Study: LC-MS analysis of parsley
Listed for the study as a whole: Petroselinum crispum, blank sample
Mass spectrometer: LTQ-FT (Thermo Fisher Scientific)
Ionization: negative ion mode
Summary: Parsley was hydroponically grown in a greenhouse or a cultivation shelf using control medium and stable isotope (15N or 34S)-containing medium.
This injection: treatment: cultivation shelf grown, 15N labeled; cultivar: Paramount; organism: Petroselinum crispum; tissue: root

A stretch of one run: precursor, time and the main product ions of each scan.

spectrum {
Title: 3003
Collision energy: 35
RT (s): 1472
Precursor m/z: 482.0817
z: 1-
      M/Z  Int. (%)
===================
  464.127        23
  448.213         4
  438.175       100
  420.106         6
  416.125        75
  404.232        29
  398.201         8
  394.211         4
  372.255        59
  360.223        27
  354.200         5
  352.064         6
  328.106         6
  326.217         7
  286.113         8
  232.002         5
  199.103         8
  198.091         6
}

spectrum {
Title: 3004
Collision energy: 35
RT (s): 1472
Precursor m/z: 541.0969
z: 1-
      M/Z  Int. (%)
===================
  525.248       100
  524.071        75
  509.191        43
  508.261        49
  507.261        29
  491.196        22
  490.240        19
  477.287        31
  476.267        62
  475.159        95
  458.179        18
  457.204        35
  413.240        34
  412.172        21
  378.214        15
  377.153        20
  345.068        37
  257.101        24
}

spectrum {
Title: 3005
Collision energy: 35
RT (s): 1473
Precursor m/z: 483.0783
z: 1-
      M/Z  Int. (%)
===================
  467.210        16
  466.104        28
  441.171        60
  440.155       100
  439.299        14
  419.218        13
  418.214        66
  417.141        43
  407.194        11
  406.158        21
  405.228        12
  374.228        49
  373.248        35
  362.172        18
  361.170        10
  354.160        11
  287.079        11
  199.122        10
}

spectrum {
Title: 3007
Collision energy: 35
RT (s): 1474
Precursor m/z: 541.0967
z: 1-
      M/Z  Int. (%)
===================
  523.203        85
  522.436        15
  507.260        51
  506.320         7
  489.178        24
  475.265       100
  474.385        13
  465.188         9
  457.235        37
  439.142        14
  431.281         7
  411.144        30
  399.179         7
  387.082        19
  377.161        34
  345.257        33
  327.257        14
  257.036        18
}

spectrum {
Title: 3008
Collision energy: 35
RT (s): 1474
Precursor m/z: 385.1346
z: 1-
      M/Z  Int. (%)
===================
  339.184       100
}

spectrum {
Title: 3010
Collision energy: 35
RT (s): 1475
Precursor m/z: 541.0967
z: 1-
      M/Z  Int. (%)
===================
  525.159       100
  524.161        47
  509.263        33
  508.259        23
  507.265        22
  477.317        29
  476.261        45
  475.248        67
  458.229        20
  457.261        26
  413.238        27
  387.135        17
  379.176        17
  378.245        19
  377.080        22
  347.245        14
  345.217        26
  257.206        17
}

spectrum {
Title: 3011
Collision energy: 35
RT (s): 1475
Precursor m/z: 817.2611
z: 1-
      M/Z  Int. (%)
===================
  799.377        81
  798.355        16
  773.658        83
  754.939        62
  725.189        45
  695.284        37
  645.310        43
  635.975        16
  557.273        23
  485.281        30
  401.179       100
  369.331        46
}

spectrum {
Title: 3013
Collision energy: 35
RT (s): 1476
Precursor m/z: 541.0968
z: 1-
      M/Z  Int. (%)
===================
  523.226       100
  522.083        10
  507.396        40
  506.741        20
  489.204        23
  475.246        99
  474.557        17
  463.333         8
  457.215        36
  445.105         7
  439.254        13
  431.370         7
  411.177        22
  387.161        17
  377.222        29
  345.139        27
  327.196        12
  257.192        17
}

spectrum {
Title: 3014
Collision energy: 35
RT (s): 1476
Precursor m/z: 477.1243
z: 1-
      M/Z  Int. (%)
===================
  459.301        40
  458.394         7
  441.200         8
  417.218        36
  415.121         6
  337.229       100
  319.197        39
  301.180        27
  287.183        11
  283.050         8
  277.128        35
  269.146         6
  259.073         6
  217.115        17
  175.028        23
  161.021         7
  157.031        18
  138.994         8
}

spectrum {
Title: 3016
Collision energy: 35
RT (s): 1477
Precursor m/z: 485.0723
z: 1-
      M/Z  Int. (%)
===================
  467.262        12
  466.123        19
  441.134        51
  440.153       100
  439.178         9
  419.203        11
  418.189        73
  417.202        34
  407.256        10
  406.155        23
  405.138         9
  374.212        46
  373.218        37
  362.293        15
  361.393        10
  288.162         9
  287.120        10
  199.119        11
}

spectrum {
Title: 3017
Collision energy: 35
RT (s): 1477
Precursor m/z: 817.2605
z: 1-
      M/Z  Int. (%)
===================
  799.680        17
  773.246        35
  739.165        61
  725.140        67
  657.117        40
  579.357        98
  565.457       100
  563.309        35
  477.176        26
  427.205        43
  372.963        48
  306.687        21
}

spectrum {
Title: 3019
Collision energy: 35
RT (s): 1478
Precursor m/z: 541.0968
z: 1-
      M/Z  Int. (%)
===================
  523.138        76
  522.173         6
  507.191        46
  489.256        22
  475.223       100
  463.245         7
  457.264        35
  439.226        17
  431.175         6
  413.160         8
  411.191        28
  410.426         6
  399.175         6
  387.291        18
  377.249        29
  345.131        26
  327.124        12
  257.014        19
}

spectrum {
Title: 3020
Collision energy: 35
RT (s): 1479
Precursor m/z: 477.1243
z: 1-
      M/Z  Int. (%)
===================
  459.318        34
  445.128         9
  417.211        27
  415.258         7
  337.136       100
  319.129        21
  301.026        28
  287.107        24
  283.180         6
  277.136        31
  275.234         5
  259.108        11
  217.086        23
  199.030         7
  174.955        17
  160.990        14
  159.119         5
  156.844        10
}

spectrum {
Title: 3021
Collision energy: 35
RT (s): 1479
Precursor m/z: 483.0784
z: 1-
      M/Z  Int. (%)
===================
  467.114        11
  466.162        19
  441.143        48
  440.068       100
  419.193        10
  418.210        65
  417.216        33
  407.235         9
  406.211        19
  405.244        10
  375.330         8
  374.199        46
  373.217        33
  363.274        10
  362.312        13
  354.113         9
  288.134         8
  199.027         9
}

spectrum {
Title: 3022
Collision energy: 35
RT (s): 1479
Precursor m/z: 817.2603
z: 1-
      M/Z  Int. (%)
===================
  757.315        48
  740.790        32
  669.608        75
  630.817        36
  477.128       100
  341.093        33
  295.152        72
}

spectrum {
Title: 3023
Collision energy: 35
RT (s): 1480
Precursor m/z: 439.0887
      M/Z  Int. (%)
===================
  421.201        10
  405.146        39
  404.071         3
  395.038        15
  393.144        18
  387.165         2
  373.141       100
  371.076         3
  361.144        42
  355.211         5
  354.276         2
  335.294         2
  329.174         5
  327.230        15
  309.217         3
  257.067         2
  243.191         4
  233.168         2
}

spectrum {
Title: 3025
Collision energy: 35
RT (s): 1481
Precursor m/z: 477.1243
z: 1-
      M/Z  Int. (%)
===================
  459.167        48
  433.439         6
  427.186        12
  417.238        22
  337.169       100
  319.077        27
  301.117        25
  287.064        12
  283.100         8
  277.160        42
  258.912         6
  217.076        31
  201.012        12
  180.965         6
  174.976        22
  160.953        10
  157.013        11
  139.106         5
}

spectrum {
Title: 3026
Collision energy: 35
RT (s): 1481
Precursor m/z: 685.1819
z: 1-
      M/Z  Int. (%)
===================
  667.296       100
  625.241         7
  581.269        12
  539.137         6
  521.253        23
  363.117         3
  345.094         7
  321.086         4
}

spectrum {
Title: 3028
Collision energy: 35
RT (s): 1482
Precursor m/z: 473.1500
      M/Z  Int. (%)
===================
  455.285       100
  453.270        18
  429.362        26
  427.138        56
  422.879        22
  399.272        12
  396.375        33
  389.002        37
  383.178         4
  346.263        22
  343.048        24
  341.327        22
  340.131        13
  339.341         4
  269.108        14
  237.040        11
  183.172         7
  133.077         6
}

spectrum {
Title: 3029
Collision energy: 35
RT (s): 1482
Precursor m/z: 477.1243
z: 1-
      M/Z  Int. (%)
===================
  461.181        32
  460.204        32
  445.968        23
  433.029        49
  418.188        14
  339.187        28
  338.192       100
  337.153        40
  320.193        24
  319.274        24
  302.330        14
  301.160        15
  288.212        19
  278.091        26
  277.151        29
  217.054        23
  174.866        12
  156.918        25
}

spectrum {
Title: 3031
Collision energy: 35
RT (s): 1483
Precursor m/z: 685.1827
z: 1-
      M/Z  Int. (%)
===================
  667.225       100
  625.343         4
  593.180         3
  581.245        13
  539.156        10
  521.231        15
  345.040         4
  321.040         8
  303.051         4
}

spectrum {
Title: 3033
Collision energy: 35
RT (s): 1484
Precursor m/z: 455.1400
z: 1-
      M/Z  Int. (%)
===================
  437.231         4
  409.265        23
  383.123         3
  381.327         2
  363.171         2
  339.152       100
  305.166         3
}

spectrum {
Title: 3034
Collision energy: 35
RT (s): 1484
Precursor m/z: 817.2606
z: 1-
      M/Z  Int. (%)
===================
  808.560        24
  803.486        11
  800.592        12
  670.525        15
  574.116         8
  539.765       100
  490.150        12
  478.226         8
}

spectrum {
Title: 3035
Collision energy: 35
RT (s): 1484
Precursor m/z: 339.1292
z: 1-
      M/Z  Int. (%)
===================
  208.051        16
  207.074       100
  161.021         8
}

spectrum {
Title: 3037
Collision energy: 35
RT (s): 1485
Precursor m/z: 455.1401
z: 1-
      M/Z  Int. (%)
===================
  409.155        22
  383.266         2
  363.303         3
  339.258       100
  333.225         4
}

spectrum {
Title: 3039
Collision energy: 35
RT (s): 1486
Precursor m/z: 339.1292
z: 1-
      M/Z  Int. (%)
===================
  208.158        20
  207.071       100
  161.088         8
}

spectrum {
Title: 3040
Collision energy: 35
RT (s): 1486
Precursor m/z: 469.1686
      M/Z  Int. (%)
===================
  423.058        24
  384.879        20
  339.189       100
}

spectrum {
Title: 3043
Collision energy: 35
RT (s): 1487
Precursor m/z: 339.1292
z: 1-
      M/Z  Int. (%)
===================
  207.029       100
  161.026         7
}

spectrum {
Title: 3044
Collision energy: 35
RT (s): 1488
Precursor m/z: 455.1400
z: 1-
      M/Z  Int. (%)
===================
  409.206        16
  382.319         2
  363.162         2
  339.251       100
  305.201         2
}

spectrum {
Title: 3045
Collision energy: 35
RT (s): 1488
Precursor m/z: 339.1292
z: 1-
      M/Z  Int. (%)
===================
  208.034        43
  207.060       100
  162.060         2
  161.022         7
}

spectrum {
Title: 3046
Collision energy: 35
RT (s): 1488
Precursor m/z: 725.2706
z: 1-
      M/Z  Int. (%)
===================
  707.384        11
  706.359         5
  705.459       100
  704.466        64
  609.556         3
  593.211        10
  592.381         3
  573.193         6
  539.546         3
  402.368         2
  385.287         8
  231.157         4
}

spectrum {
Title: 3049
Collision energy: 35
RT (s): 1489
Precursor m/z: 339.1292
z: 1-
      M/Z  Int. (%)
===================
  233.117         3
  207.079       100
  161.033         8
}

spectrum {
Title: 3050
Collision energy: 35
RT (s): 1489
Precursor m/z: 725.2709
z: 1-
      M/Z  Int. (%)
===================
  707.540        18
  706.254         6
  705.389       100
  704.372        33
  695.452         2
  689.187         4
  681.461         3
  638.782         7
  593.297         9
  592.187         7
  577.483         9
  525.287         3
  502.996         6
  487.445         4
  385.265        15
  384.212        18
  382.937         2
}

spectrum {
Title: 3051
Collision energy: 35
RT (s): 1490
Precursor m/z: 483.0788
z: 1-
      M/Z  Int. (%)
===================
  465.078        24
  439.162       100
  438.163        15
  421.139         6
  417.175        85
  416.150        13
  405.221        30
  399.189         9
  373.221        72
  372.247         8
  361.242        28
  355.147         7
  353.151        12
  329.299         8
  287.233        12
  265.042         5
  233.097         6
  199.105        12
}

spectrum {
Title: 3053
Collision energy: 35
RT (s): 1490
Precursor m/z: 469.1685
      M/Z  Int. (%)
===================
  450.363         3
  425.365         2
  424.136         3
  423.029        52
  399.080         3
  385.054        20
  339.147       100
  338.160         4
}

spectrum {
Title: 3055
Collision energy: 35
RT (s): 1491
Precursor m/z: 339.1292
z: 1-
      M/Z  Int. (%)
===================
  233.146         2
  207.045       100
  161.018         8
  112.964         2
}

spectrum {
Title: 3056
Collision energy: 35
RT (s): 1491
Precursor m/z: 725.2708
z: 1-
      M/Z  Int. (%)
===================
  707.377        17
  705.473       100
  704.344        33
  592.409         5
  525.403         4
  475.168         3
  444.873         3
  443.175        12
  384.155         3
  299.204         4
}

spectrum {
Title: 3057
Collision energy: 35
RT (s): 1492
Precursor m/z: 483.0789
      M/Z  Int. (%)
===================
  465.227        18
  464.344         6
  439.042       100
  421.227         6
  417.310        63
  416.377        12
  405.155        29
  404.195         5
  399.218         8
  373.228        55
  372.393        10
  361.278        26
  353.226         6
  329.301         6
  327.157         6
  287.010        13
  233.094         6
  199.125        10
}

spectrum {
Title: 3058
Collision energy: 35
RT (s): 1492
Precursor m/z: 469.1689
      M/Z  Int. (%)
===================
  451.284         4
  423.023        34
  385.039        24
  339.277       100
}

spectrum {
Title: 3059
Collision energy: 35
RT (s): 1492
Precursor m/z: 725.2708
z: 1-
      M/Z  Int. (%)
===================
  707.095         2
  706.446       100
  705.759        73
  695.381        26
  682.341        10
  680.996         8
  594.326        52
  555.609         3
  531.427         8
  443.245         8
  385.277        10
  326.042         2
  303.933        13
}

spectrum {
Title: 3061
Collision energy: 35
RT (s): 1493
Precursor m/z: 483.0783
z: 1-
      M/Z  Int. (%)
===================
  465.216        22
  464.468         7
  449.178         5
  439.154       100
  438.147        10
  417.282        66
  416.410        16
  405.166        23
  399.178         6
  373.195        62
  372.187         8
  361.319        16
  360.658         9
  352.943         9
  329.244         6
  327.137         6
  287.142        13
  199.021        13
}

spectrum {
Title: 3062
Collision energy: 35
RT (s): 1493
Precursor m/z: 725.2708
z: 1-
      M/Z  Int. (%)
===================
  707.289         8
  706.440        61
  705.606       100
  594.259        39
  574.189         3
  553.943         3
  537.386         3
  524.282         5
  517.273         6
  317.926         2
}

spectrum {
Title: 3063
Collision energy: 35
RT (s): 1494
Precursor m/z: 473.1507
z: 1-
      M/Z  Int. (%)
===================
  455.023       100
  453.326        56
  438.300         9
  436.268         3
  427.411         5
  410.445         6
  408.800         5
  401.301        25
  382.942         8
  381.316        17
  363.392        10
  341.220        14
  340.231        15
  321.211         3
  267.079        11
  258.175        16
  214.960         6
  213.019        12
}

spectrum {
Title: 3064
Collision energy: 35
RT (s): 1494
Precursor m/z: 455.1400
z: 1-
      M/Z  Int. (%)
===================
  439.370        20
  411.015        10
  341.177       100
  340.191         9
  339.205        24
  335.103         8
  327.242         6
  213.233         6
  199.078         8
  156.806         2
}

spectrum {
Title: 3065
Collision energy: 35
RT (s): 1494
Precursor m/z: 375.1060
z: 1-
      M/Z  Int. (%)
===================
  355.383         2
  339.200       100
  172.945         3
}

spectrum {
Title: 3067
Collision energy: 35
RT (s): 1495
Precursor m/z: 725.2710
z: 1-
      M/Z  Int. (%)
===================
  708.549        43
  707.285        32
  706.544       100
  705.392        97
  690.525        11
  680.389        10
  672.288         5
  637.435        19
  596.271        10
  594.242        20
  528.506        16
  518.429        11
  509.465         8
  476.205         5
  386.293         6
  385.306        31
  383.328         5
  289.013        11
}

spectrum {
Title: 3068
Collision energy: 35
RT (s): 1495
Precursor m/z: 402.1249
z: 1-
      M/Z  Int. (%)
===================
  384.100        33
  383.058       100
  372.069        12
  358.111        14
  356.046         5
  312.202        10
  285.175        16
  240.078        28
  239.267        36
  237.118        25
}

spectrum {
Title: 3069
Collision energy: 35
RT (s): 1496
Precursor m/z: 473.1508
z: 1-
      M/Z  Int. (%)
===================
  454.975       100
  453.178        97
  441.194         5
  439.284         7
  427.391        14
  384.277         8
  383.051         6
  375.293        11
  350.263         9
  341.349        11
  340.278         7
  339.061         9
  325.166         5
  303.674        31
  275.010         7
  266.896         7
  246.940         5
  133.010        10
}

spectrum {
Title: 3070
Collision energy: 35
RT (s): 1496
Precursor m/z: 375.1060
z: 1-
      M/Z  Int. (%)
===================
  339.200       100
}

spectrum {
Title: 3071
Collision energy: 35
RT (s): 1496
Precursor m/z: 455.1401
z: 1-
      M/Z  Int. (%)
===================
  438.171         3
  368.193         5
  363.261         3
  340.248       100
  339.327        21
  256.183         3
  241.047         3
}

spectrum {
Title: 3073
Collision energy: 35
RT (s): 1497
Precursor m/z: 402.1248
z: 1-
      M/Z  Int. (%)
===================
  384.431        63
  286.230       100
  238.140        34
  189.030        38
  136.862        63
}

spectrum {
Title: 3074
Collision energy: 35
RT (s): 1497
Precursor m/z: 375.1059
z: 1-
      M/Z  Int. (%)
===================
  339.196       100
  297.003         3
}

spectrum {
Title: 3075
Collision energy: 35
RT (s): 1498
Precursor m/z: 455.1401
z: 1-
      M/Z  Int. (%)
===================
  394.026         4
  390.014         3
  378.174         8
  367.311         4
  366.370         3
  363.249        19
  340.248       100
  339.229        35
  335.415        16
  334.161         5
  333.176         7
  323.293         3
  318.261         3
  306.207         3
  303.924         4
  262.196         3
  233.177         5
  209.105        14
}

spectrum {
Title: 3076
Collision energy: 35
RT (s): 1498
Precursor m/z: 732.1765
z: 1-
      M/Z  Int. (%)
===================
  642.187         3
  601.238         2
  600.252       100
  524.202         7
  494.263         3
  482.250         2
  468.205         6
  466.211         3
  392.219         4
}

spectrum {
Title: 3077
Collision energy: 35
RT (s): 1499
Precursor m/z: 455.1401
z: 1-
      M/Z  Int. (%)
===================
  439.297        16
  427.179         3
  411.178         4
  395.179         5
  367.416         3
  365.136         4
  341.239       100
  340.262         9
  339.249        46
  335.129         3
  334.125         2
  326.936         8
  295.342         2
  272.011         2
  230.856         4
}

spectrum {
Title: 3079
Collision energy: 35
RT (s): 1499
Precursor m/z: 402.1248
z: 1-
      M/Z  Int. (%)
===================
  384.398       100
  383.438        10
  258.106        52
  143.015        11
}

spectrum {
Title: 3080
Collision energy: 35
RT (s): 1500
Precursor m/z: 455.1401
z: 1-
      M/Z  Int. (%)
===================
  438.987         2
  437.894        10
  398.210         5
  392.325         3
  384.111         3
  363.753         4
  340.208       100
  339.090        46
  334.235         5
  333.142         6
  325.251         4
  308.024         5
  306.181         7
  287.826         2
  246.827         3
  234.065         6
  189.057         3
}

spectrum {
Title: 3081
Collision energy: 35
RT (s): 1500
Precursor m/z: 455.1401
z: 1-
      M/Z  Int. (%)
===================
  439.375        14
  438.386         4
  423.248         9
  413.430        13
  411.047         6
  393.215         3
  381.210         3
  369.232         4
  351.383         2
  343.176         8
  341.138       100
  340.137        14
  339.386         3
  309.160         4
  245.207         9
  236.109         3
}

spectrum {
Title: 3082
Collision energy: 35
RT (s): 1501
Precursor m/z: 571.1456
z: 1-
      M/Z  Int. (%)
===================
  553.284        22
  525.218        18
  479.343        12
  467.462         3
  455.371        32
  440.262         6
  437.430        14
  423.204         6
  362.221         3
  340.942         4
  230.911       100
  229.175         3
  213.104         4
  187.204         2
}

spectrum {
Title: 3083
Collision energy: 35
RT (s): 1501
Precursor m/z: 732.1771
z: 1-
      M/Z  Int. (%)
===================
  642.229         4
  601.201         2
  600.277       100
  524.211         7
  494.320         2
  482.199         2
  468.232         6
  466.271         3
  452.236         2
  392.140         6
  362.143         2
  334.135         2
}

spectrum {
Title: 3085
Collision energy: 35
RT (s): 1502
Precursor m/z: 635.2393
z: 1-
      M/Z  Int. (%)
===================
  591.534         8
  531.495         3
  489.314         3
  427.298         4
  309.026         4
  295.198       100
  281.232         3
}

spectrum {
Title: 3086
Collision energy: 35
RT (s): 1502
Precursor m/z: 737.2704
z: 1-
      M/Z  Int. (%)
===================
  719.617         3
  659.392         6
  537.230         3
  531.242         2
  473.258         2
  452.219         6
  449.151         4
  427.027        10
  398.297         4
  397.295       100
  309.094         6
  297.169         3
  276.077         2
}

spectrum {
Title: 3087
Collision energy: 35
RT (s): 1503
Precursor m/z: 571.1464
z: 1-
      M/Z  Int. (%)
===================
  553.211        49
  539.530        14
  527.352         6
  525.174         9
  498.576         6
  491.280         5
  482.036         4
  479.303         3
  455.317        26
  449.198         5
  441.653         3
  422.159         3
  407.286         4
  382.268         4
  264.055         4
  230.989       100
  199.026         6
  167.056         4
}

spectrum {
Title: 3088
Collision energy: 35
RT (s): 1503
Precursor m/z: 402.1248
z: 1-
      M/Z  Int. (%)
===================
  385.251        57
  383.280       100
  374.901        21
  357.117        23
  314.149        21
  305.169        42
  287.182        24
  247.000        33
  223.039        25
  197.047        27
  139.122         9
  127.900        26
}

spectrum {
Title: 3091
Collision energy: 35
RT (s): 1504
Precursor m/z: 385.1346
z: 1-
      M/Z  Int. (%)
===================
  339.163       100
}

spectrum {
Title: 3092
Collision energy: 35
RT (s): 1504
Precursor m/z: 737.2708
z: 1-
      M/Z  Int. (%)
===================
  719.913         3
  719.296         5
  692.450         5
  633.572         4
  619.255         4
  525.354         2
  499.222         2
  454.907         2
  454.279         2
  397.267       100
}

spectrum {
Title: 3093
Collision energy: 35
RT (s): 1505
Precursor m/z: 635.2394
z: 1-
      M/Z  Int. (%)
===================
  597.162         4
  591.233        15
  573.137         6
  539.139         3
  537.179         6
  525.049         4
  295.135       100
}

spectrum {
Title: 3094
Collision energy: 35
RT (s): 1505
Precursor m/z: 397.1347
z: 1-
      M/Z  Int. (%)
===================
  379.279       100
  365.238        15
  361.130        10
  353.378        16
  337.107        68
  335.118        25
  321.197        35
  317.258        13
  279.254        15
  261.188         7
  241.130        10
  221.095        96
  189.043         8
  174.895        31
  161.012        17
  156.996        28
  128.983         7
  112.897        36
}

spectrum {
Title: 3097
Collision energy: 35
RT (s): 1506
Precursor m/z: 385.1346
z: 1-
      M/Z  Int. (%)
===================
  339.166       100
}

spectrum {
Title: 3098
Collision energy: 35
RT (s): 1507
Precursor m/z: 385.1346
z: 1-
      M/Z  Int. (%)
===================
  340.194       100
  339.265         9
}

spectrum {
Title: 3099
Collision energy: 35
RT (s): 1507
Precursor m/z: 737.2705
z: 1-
      M/Z  Int. (%)
===================
  719.368         8
  717.013         3
  693.348         3
  675.387         2
  655.326         4
  581.517         4
  514.986         3
  503.012         7
  454.074         4
  397.206       100
  323.364         2
  275.112         2
}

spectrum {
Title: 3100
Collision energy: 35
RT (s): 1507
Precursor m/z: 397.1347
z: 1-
      M/Z  Int. (%)
===================
  379.272        92
  365.250        10
  361.153         9
  353.184        13
  337.185        84
  335.252        30
  321.262        17
  279.168        16
  261.204        10
  221.108       100
  207.096         3
  174.917        45
  161.052        21
  158.943         6
  157.044        19
  130.890         5
  129.020        16
  112.912        25
}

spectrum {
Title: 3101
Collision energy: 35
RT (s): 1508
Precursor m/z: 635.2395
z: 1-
      M/Z  Int. (%)
===================
  617.483         5
  589.110        12
  575.538         3
  545.243         3
  537.161        11
  531.173         5
  519.171         4
  480.486         3
  478.035         2
  427.006         3
  346.823         2
  333.210         3
  309.254         6
  295.068       100
  185.025         2
}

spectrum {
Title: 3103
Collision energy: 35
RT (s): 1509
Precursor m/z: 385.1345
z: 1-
      M/Z  Int. (%)
===================
  339.190       100
}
